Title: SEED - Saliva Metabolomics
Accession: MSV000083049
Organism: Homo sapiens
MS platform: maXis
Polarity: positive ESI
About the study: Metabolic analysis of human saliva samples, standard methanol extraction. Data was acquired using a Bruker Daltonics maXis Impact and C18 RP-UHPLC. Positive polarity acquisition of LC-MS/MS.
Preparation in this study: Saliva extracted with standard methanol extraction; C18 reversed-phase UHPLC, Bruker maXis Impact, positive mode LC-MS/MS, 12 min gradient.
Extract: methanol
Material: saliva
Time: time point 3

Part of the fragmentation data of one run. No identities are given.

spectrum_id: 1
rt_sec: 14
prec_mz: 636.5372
mzs: [112.8963, 212.8512, 114.8934, 214.8492, 196.8783, 260.7623, 354.7917, 262.7588, 292.7928, 370.7650]
intensities: [999, 938, 621, 278, 216, 171, 168, 163, 149, 126]

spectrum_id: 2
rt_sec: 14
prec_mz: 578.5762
mzs: [212.8512, 112.8962, 114.8940, 214.8503, 354.7928, 196.8779, 262.7603, 260.7601, 292.7920, 116.8907]
intensities: [999, 753, 412, 224, 144, 105, 89, 86, 65, 60]

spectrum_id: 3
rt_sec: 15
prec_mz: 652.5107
mzs: [112.8961, 212.8516, 114.8937, 214.8486, 196.8789, 354.7882, 292.7920, 260.7620, 352.7511, 262.7578]
intensities: [999, 808, 506, 144, 116, 113, 105, 102, 96, 93]

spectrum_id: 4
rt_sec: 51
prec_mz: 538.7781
mzs: [155.0823, 127.0876, 244.1302, 226.1196, 70.0660, 461.7409, 129.1031, 462.2410, 340.1631, 147.0773]
intensities: [999, 844, 402, 337, 250, 243, 227, 168, 138, 136]

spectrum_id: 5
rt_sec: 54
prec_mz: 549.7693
mzs: [127.0876, 155.0823, 549.7698, 244.1304, 147.0789, 70.0668, 472.7352, 424.2035, 156.0853, 126.0559]
intensities: [999, 895, 812, 512, 223, 209, 202, 176, 137, 124]

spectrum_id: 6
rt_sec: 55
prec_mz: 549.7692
mzs: [127.0871, 155.0824, 244.1287, 549.7684, 147.0775, 472.7275, 70.0665, 473.2365, 252.1353, 156.0846]
intensities: [999, 763, 617, 537, 195, 142, 134, 110, 83, 72]

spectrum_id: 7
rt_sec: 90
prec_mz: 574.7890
mzs: [127.0875, 155.0821, 244.1308, 226.1202, 497.7507, 129.1024, 70.0662, 252.1347, 147.0774, 498.2519]
intensities: [999, 969, 452, 284, 244, 160, 155, 122, 120, 110]

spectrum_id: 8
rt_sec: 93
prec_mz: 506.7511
mzs: [506.7502, 127.0873, 155.0820, 442.7203, 443.2260, 498.2372, 484.7381, 244.1292, 70.0668, 484.2401]
intensities: [999, 324, 269, 237, 119, 109, 91, 90, 63, 61]

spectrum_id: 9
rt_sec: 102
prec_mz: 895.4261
mzs: [895.4263, 652.3058, 565.2703, 155.0831, 244.1301, 380.1943, 653.3084, 635.2838, 741.3547, 634.2916]
intensities: [999, 169, 118, 92, 92, 87, 72, 60, 55, 48]

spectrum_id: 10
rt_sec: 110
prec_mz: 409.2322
mzs: [244.1292, 129.1029, 283.1767, 380.2291, 126.0556, 186.1248, 70.0661, 98.0611, 147.0776, 312.1792]
intensities: [999, 620, 484, 445, 443, 435, 415, 395, 323, 183]

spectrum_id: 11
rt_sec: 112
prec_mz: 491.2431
mzs: [155.0826, 127.0864, 468.2672, 244.1302, 197.1044, 70.0646, 226.1192, 110.0717, 479.2346, 370.1948]
intensities: [999, 914, 347, 266, 254, 254, 213, 179, 151, 135]

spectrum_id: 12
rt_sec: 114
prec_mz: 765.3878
mzs: [765.3874, 522.2672, 244.1290, 169.0987, 523.2682, 494.2729, 354.1773, 451.2310, 141.1036, 694.3505]
intensities: [999, 950, 431, 300, 254, 244, 218, 210, 179, 165]
